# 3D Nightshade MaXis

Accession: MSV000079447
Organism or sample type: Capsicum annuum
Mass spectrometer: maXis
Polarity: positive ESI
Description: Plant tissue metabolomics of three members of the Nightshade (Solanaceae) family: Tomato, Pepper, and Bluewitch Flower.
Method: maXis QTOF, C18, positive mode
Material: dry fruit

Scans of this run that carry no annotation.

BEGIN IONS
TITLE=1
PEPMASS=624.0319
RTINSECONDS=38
622.029 100
540.005 15
477.989 6
475.994 5
558.016 5
393.971 4
455.984 4
413.975 3
415.971 3
624.034 2
331.952 2
351.958 2
END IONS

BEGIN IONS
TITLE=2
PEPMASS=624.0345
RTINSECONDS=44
622.029 100
540.005 13
477.989 6
393.969 5
558.015 5
475.992 4
455.987 3
415.972 3
624.031 2
413.976 2
331.952 2
END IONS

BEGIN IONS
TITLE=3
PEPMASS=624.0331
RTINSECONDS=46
622.029 100
540.005 13
477.989 5
558.014 5
455.985 4
393.968 3
624.033 3
415.972 3
475.992 3
413.976 2
331.952 2
351.959 2
END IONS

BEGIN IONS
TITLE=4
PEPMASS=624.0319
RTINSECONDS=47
622.029 100
540.004 12
477.990 7
475.992 5
558.014 4
393.969 4
455.988 3
413.974 3
331.954 2
415.968 2
END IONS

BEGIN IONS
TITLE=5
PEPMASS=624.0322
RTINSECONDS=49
622.029 100
540.006 18
477.988 6
558.017 5
475.991 4
455.986 4
393.968 3
415.974 3
413.976 3
624.031 3
351.960 3
541.007 3
331.954 2
125.991 2
END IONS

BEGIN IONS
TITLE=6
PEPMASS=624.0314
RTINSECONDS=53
622.029 100
540.005 12
477.988 6
393.970 5
558.016 5
455.985 4
475.993 4
415.973 3
413.976 3
624.030 3
331.952 2
END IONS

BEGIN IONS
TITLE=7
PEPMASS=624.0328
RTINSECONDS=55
622.029 100
540.005 14
477.989 5
558.017 5
475.993 4
393.970 4
455.986 3
413.975 3
624.036 3
331.952 2
415.973 2
END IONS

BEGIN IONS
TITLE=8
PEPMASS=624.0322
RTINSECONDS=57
622.029 100
540.003 17
477.987 7
475.992 4
558.016 4
393.969 4
413.974 3
455.984 3
624.030 3
331.954 3
415.971 2
351.958 2
END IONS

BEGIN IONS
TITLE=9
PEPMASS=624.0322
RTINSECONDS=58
622.029 100
540.005 13
477.987 6
558.018 5
393.969 4
475.991 4
624.032 4
455.985 4
413.976 3
541.010 3
415.972 3
289.941 2
331.954 2
END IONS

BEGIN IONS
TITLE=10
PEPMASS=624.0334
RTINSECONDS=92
622.029 100
540.004 16
477.988 6
558.015 5
475.993 5
455.986 3
393.969 3
331.952 3
541.007 2
415.972 2
289.942 2
624.029 2
413.978 2
END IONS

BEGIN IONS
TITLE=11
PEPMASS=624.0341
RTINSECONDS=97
622.029 100
540.005 14
558.015 6
477.989 5
475.991 5
455.987 3
624.030 3
331.954 3
393.970 2
END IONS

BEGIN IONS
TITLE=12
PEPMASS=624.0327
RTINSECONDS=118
622.029 100
540.006 13
477.986 6
393.969 4
558.017 3
415.972 3
455.989 3
624.034 2
475.993 2
331.952 2
351.959 2
413.975 2
END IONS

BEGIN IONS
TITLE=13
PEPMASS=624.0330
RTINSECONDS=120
622.029 100
540.005 17
393.968 7
558.014 7
477.988 6
475.992 5
455.986 3
351.959 3
415.972 3
331.952 2
624.033 2
END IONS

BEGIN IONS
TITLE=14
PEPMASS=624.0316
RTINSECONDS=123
622.029 100
540.004 15
477.989 7
558.016 6
393.971 5
455.987 3
475.992 3
624.033 2
351.959 2
415.970 2
END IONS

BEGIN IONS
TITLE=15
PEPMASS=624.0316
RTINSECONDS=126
622.029 100
540.003 13
477.987 5
558.018 5
475.993 4
393.972 3
415.971 3
331.954 3
624.032 3
413.973 3
455.988 3
END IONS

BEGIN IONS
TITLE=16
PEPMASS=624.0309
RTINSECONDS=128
622.029 100
540.004 14
477.986 7
558.015 5
455.987 4
475.992 4
393.970 3
413.974 3
624.033 3
331.951 3
541.006 2
351.959 2
415.973 2
END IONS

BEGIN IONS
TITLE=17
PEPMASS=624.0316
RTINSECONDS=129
622.029 100
540.005 14
477.988 6
558.019 5
455.987 4
393.969 3
475.993 3
351.958 3
413.975 2
331.955 2
415.970 2
541.004 2
END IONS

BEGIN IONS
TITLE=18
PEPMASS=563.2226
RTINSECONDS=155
163.039 100
151.038 98
251.138 30
234.110 21
409.090 20
295.079 19
379.082 18
561.188 15
195.065 14
547.135 13
169.050 13
563.219 12
349.067 11
391.081 10
337.068 10
313.089 10
145.028 8
325.071 8
152.041 8
511.125 8
307.060 7
445.107 7
203.049 7
403.081 6
392.085 6
421.083 6
415.088 6
439.102 5
END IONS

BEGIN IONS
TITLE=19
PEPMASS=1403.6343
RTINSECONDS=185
289.215 100
163.059 35
431.314 28
145.049 27
325.112 24
290.217 23
593.367 18
451.268 17
271.204 15
413.301 8
594.369 8
253.194 8
127.039 7
432.317 7
595.381 6
161.131 6
755.420 6
452.272 5
272.206 4
97.028 4
289.091 4
433.327 4
165.091 4
164.063 4
291.222 3
756.425 2
326.114 2
414.306 2
END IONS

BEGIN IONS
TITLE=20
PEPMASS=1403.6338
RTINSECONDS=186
289.216 100
163.060 35
145.049 29
290.219 23
271.205 18
325.112 18
431.313 15
451.268 15
433.330 11
593.368 9
127.038 9
253.193 8
595.380 7
413.304 5
452.271 5
161.132 5
594.371 5
97.028 5
432.319 4
434.336 4
272.208 4
755.422 4
289.090 3
415.320 3
164.063 3
165.091 3
291.220 3
596.386 3
END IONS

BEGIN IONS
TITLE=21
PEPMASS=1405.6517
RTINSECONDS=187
289.216 100
163.060 33
145.049 30
433.330 25
325.112 21
595.383 19
271.205 17
290.219 17
451.268 15
434.334 9
127.039 9
415.319 7
161.132 6
596.385 6
253.194 5
757.436 5
452.270 4
97.028 4
289.091 3
272.208 3
115.075 3
167.106 3
326.116 3
416.322 2
758.437 2
164.063 2
146.053 2
END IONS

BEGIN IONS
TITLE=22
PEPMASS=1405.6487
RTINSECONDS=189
289.215 100
163.059 40
433.329 32
145.049 31
325.112 24
451.268 21
290.218 20
271.205 16
595.383 14
127.039 10
415.318 9
434.334 9
253.194 8
757.432 6
596.388 6
452.269 6
161.132 6
167.106 5
97.028 5
289.093 4
115.075 4
272.208 4
164.062 3
758.446 3
109.029 3
115.037 2
253.072 2
END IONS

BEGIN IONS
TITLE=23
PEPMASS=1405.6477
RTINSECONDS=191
289.215 100
145.049 37
163.059 34
433.329 32
290.218 22
451.267 21
325.111 19
271.205 18
595.381 15
161.131 10
253.192 9
434.334 9
415.319 9
167.107 8
272.209 7
127.038 7
757.430 6
596.386 6
452.272 6
146.053 6
164.065 5
289.089 4
326.113 4
758.436 4
435.333 4
331.223 4
109.031 3
97.028 3
END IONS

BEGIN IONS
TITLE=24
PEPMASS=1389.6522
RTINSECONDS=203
273.219 100
163.059 46
145.049 38
415.318 35
577.370 33
255.209 24
271.205 23
253.194 20
325.111 19
274.223 19
435.271 16
127.039 16
416.322 15
578.377 13
739.428 9
417.331 7
433.258 7
397.310 7
256.211 6
161.132 6
579.383 5
436.276 5
254.196 5
289.090 5
165.092 5
272.209 4
275.227 4
398.309 4
END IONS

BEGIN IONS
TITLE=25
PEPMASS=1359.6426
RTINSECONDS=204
273.220 100
163.059 52
145.049 46
255.209 45
417.335 40
325.111 27
579.388 26
295.100 22
274.223 20
435.271 19
418.337 17
127.038 13
241.068 12
256.213 11
580.390 10
399.323 10
161.132 9
133.049 8
415.319 7
289.090 7
741.438 7
271.204 6
326.117 6
164.063 6
223.060 6
167.105 5
146.053 5
259.080 5
END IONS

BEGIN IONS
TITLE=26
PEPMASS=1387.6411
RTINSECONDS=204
273.220 100
163.060 57
145.049 53
325.112 45
579.388 42
417.335 40
255.210 40
435.272 28
274.223 21
127.040 16
415.319 13
418.337 13
741.437 12
577.372 10
161.131 10
147.117 9
326.113 9
253.194 9
580.389 9
256.213 8
271.205 8
436.279 6
399.325 6
742.442 6
97.028 6
164.065 5
115.074 5
167.105 4
END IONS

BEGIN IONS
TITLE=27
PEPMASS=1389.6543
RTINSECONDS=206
273.220 100
145.050 68
163.060 57
417.335 52
255.210 48
325.112 38
579.389 33
435.271 27
274.223 25
127.039 22
418.337 17
580.390 14
161.132 11
741.438 10
436.276 9
256.213 8
399.323 8
285.256 8
97.030 7
289.090 7
742.443 6
167.106 6
109.029 6
115.075 5
146.052 5
415.319 4
159.117 4
109.064 4
END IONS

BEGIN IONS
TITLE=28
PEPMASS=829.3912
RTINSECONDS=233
250.155 100
251.158 15
310.191 12
338.185 12
137.071 7
146.059 7
356.196 7
312.206 6
829.391 6
222.159 5
293.128 4
194.140 4
199.122 4
282.115 3
339.189 3
120.080 3
225.100 3
309.121 3
154.098 2
265.133 2
723.348 2
355.127 2
311.195 2
END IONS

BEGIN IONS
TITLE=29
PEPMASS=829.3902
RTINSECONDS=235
250.154 100
251.157 21
310.190 17
338.184 14
137.069 9
356.197 7
829.386 7
222.160 5
312.207 5
311.200 5
293.128 5
151.039 5
146.059 5
309.120 4
177.053 4
282.112 4
252.160 4
194.139 4
365.104 3
724.348 3
154.094 3
355.121 3
474.208 3
234.161 3
339.189 3
265.133 3
END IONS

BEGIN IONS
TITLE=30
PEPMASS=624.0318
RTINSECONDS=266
622.029 100
540.005 12
477.988 7
558.016 5
475.990 4
393.969 4
624.032 4
541.009 4
455.985 3
351.958 3
415.971 2
329.958 2
331.950 2
END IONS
